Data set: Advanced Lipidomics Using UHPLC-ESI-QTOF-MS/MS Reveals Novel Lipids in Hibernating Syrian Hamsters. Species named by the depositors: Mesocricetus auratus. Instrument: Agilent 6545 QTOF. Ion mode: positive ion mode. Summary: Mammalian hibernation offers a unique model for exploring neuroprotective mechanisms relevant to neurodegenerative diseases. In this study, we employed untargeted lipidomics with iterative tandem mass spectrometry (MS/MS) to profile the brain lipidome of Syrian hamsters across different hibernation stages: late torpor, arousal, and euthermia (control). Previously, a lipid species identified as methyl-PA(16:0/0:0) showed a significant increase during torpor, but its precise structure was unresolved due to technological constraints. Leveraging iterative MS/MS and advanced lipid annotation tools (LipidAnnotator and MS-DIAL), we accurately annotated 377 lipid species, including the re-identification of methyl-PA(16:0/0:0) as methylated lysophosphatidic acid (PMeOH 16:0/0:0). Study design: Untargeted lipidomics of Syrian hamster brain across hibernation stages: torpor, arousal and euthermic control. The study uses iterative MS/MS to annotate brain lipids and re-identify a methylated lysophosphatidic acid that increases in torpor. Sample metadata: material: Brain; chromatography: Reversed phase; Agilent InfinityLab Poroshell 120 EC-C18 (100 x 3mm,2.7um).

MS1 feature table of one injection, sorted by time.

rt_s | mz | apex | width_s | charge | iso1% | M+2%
514 | 748.527 | 5.7e3 | 8 | 1 | 43 | 13
516 | 784.585 | 3.2e3 | 11 | - | - | -
520 | 605.550 | 2.9e3 | 10 | 1 | 47 | -
529 | 766.581 | 2.2e4 | 8 | 1 | 41 | 10
529 | 744.598 | 1.2e4 | 8 | 1 | 45 | 13
529 | 726.588 | 8.4e3 | 9 | 1 | 46 | -
529 | 802.651 | 3.0e3 | 6 | - | - | -
536 | 668.619 | 4.8e3 | 21 | - | - | -
538 | 520.509 | 5.1e3 | 8 | 1 | 44 | -
539 | 538.519 | 8.0e3 | 8 | - | - | -
539 | 560.501 | 6.4e3 | 9 | - | - | -
539 | 596.573 | 3.2e4 | 10 | 1 | 41 | 8
540 | 724.527 | 3.0e3 | 8 | - | - | -
540 | 539.523 | 2.8e3 | 8 | 1 | 22 | -
541 | 561.504 | 2.5e3 | 8 | - | - | -
546 | 753.590 | 9.6e4 | 7 | 1 | 39 | 9
546 | 731.609 | 8.1e5 | 8 | 1 | 40 | 9
546 | 789.659 | 6.7e3 | 6 | 1 | 49 | 12
546 | 835.592 | 4.8e3 | 8 | 1 | 49 | -
546 | 769.562 | 3.6e3 | 7 | 1 | 47 | -
548 | 755.071 | 3.8e3 | 8 | 1 | 44 | -
548 | 104.107 | 2.9e3 | 12 | - | - | -
549 | 1465.169 | 6.7e3 | 6 | 1 | 89 | 35
549 | 1487.150 | 3.1e3 | 6 | 1 | 103 | 45
551 | 792.625 | 7.0e5 | 11 | 1 | 44 | 10
551 | 1468.134 | 3.1e4 | 6 | 1 | 90 | 34
551 | 1490.114 | 7.2e3 | 6 | 1 | 84 | 38
551 | 734.574 | 2.3e6 | 10 | 1 | 47 | 10
551 | 772.526 | 8.7e3 | 10 | - | - | -
551 | 757.054 | 6.7e3 | 8 | - | - | -
552 | 838.555 | 8.7e3 | 11 | 1 | 46 | -
552 | 756.554 | 1.6e5 | 10 | 1 | 39 | 8
552 | 773.529 | 3.9e3 | 10 | - | - | -
554 | 841.529 | 2.6e3 | 11 | - | - | -
555 | 810.600 | 3.2e3 | 10 | - | - | -
562 | 750.587 | 3.2e4 | 7 | 1 | 39 | -
562 | 786.658 | 2.1e4 | 7 | 1 | 49 | 15
563 | 835.605 | 1.5e4 | 8 | 1 | 26 | 6
563 | 892.655 | 7.3e3 | 7 | 1 | 50 | 17
563 | 728.605 | 2.1e4 | 8 | - | - | -
564 | 710.593 | 3.1e3 | 8 | 1 | 44 | -
564 | 834.602 | 3.0e4 | 8 | - | - | -
564 | 1494.148 | 3.4e3 | 9 | 1 | 74 | 40
564 | 729.608 | 8.8e3 | 8 | 1 | 24 | -
565 | 622.590 | 6.4e4 | 8 | 1 | 39 | 7
565 | 586.518 | 8.1e3 | 9 | 1 | 40 | 10
565 | 565.540 | 7.5e3 | 9 | - | - | -
565 | 1510.165 | 2.9e3 | 8 | 1 | 97 | 47
566 | 546.526 | 9.9e3 | 10 | 1 | 39 | 10
566 | 564.537 | 1.9e4 | 9 | - | - | -
569 | 865.575 | 4.8e3 | 14 | - | - | -
569 | 782.571 | 2.2e5 | 14 | 1 | 44 | -
569 | 1520.171 | 8.6e4 | 8 | 1 | 94 | 39
569 | 818.643 | 8.0e5 | 16 | 1 | 47 | 11
570 | 760.592 | 3.0e6 | 15 | 1 | 57 | 14
570 | 821.650 | 1.3e4 | 15 | - | - | -
570 | 783.072 | 1.1e4 | 11 | 1 | 21 | -
570 | 864.572 | 1.0e4 | 14 | - | - | -
570 | 764.599 | 8.3e3 | 13 | - | - | -
570 | 1162.360 | 2.9e3 | 8 | 2 | 141 | -
570 | 1542.150 | 1.3e4 | 8 | 1 | 99 | -
570 | 798.543 | 1.1e4 | 14 | 1 | 46 | -
570 | 1163.363 | 2.8e3 | 8 | - | - | -
570 | 540.305 | 2.3e3 | 14 | - | - | -
570 | 785.578 | 2.9e3 | 15 | - | - | -
571 | 784.576 | 1.9e4 | 14 | - | - | -
572 | 822.652 | 2.3e3 | 15 | - | - | -
572 | 867.546 | 2.8e3 | 19 | 1 | 57 | -
574 | 890.566 | 3.0e3 | 18 | - | - | -
575 | 790.560 | 1.0e4 | 27 | - | - | -
577 | 721.509 | 1.8e5 | 11 | - | - | -
577 | 791.564 | 4.7e3 | 26 | - | - | -
578 | 663.455 | 5.8e4 | 11 | 1 | 42 | 9
578 | 722.512 | 7.9e4 | 11 | 1 | 20 | 3
578 | 685.435 | 2.4e3 | 10 | 1 | 56 | -
582 | 815.539 | 4.7e3 | 9 | - | - | -
583 | 792.555 | 5.6e4 | 9 | 1 | 44 | 10
583 | 814.536 | 9.4e3 | 10 | - | - | -
583 | 851.610 | 2.6e3 | 9 | - | - | -
583 | 836.518 | 3.6e3 | 9 | - | - | -
584 | 850.607 | 5.3e3 | 9 | - | - | -
584 | 808.582 | 4.0e3 | 12 | - | - | -
585 | 786.602 | 7.2e4 | 13 | - | - | -
585 | 844.654 | 2.0e4 | 10 | 1 | 52 | 13
585 | 809.585 | 2.3e3 | 11 | - | - | -
586 | 787.605 | 3.1e4 | 13 | 1 | 22 | 5
588 | 826.676 | 4.4e3 | 10 | 1 | 51 | 19
588 | 808.666 | 3.5e3 | 10 | 1 | 55 | 20
588 | 848.658 | 2.8e3 | 10 | - | - | -
588 | 776.593 | 2.8e3 | 11 | 1 | 41 | -
589 | 740.520 | 4.1e3 | 11 | 1 | 43 | 14
590 | 718.539 | 2.3e4 | 11 | - | - | -
591 | 719.541 | 9.6e3 | 11 | 1 | 22 | -
591 | 868.653 | 3.3e3 | 9 | 1 | 51 | 21
593 | 810.601 | 2.3e4 | 10 | 1 | 48 | -
595 | 812.607 | 2.8e3 | 11 | - | - | -
603 | 733.622 | 1.1e4 | 10 | 1 | 42 | 12
603 | 748.585 | 3.9e3 | 13 | - | - | -
603 | 515.413 | 3.6e3 | 22 | - | - | -
605 | 532.439 | 6.4e3 | 23 | - | - | -
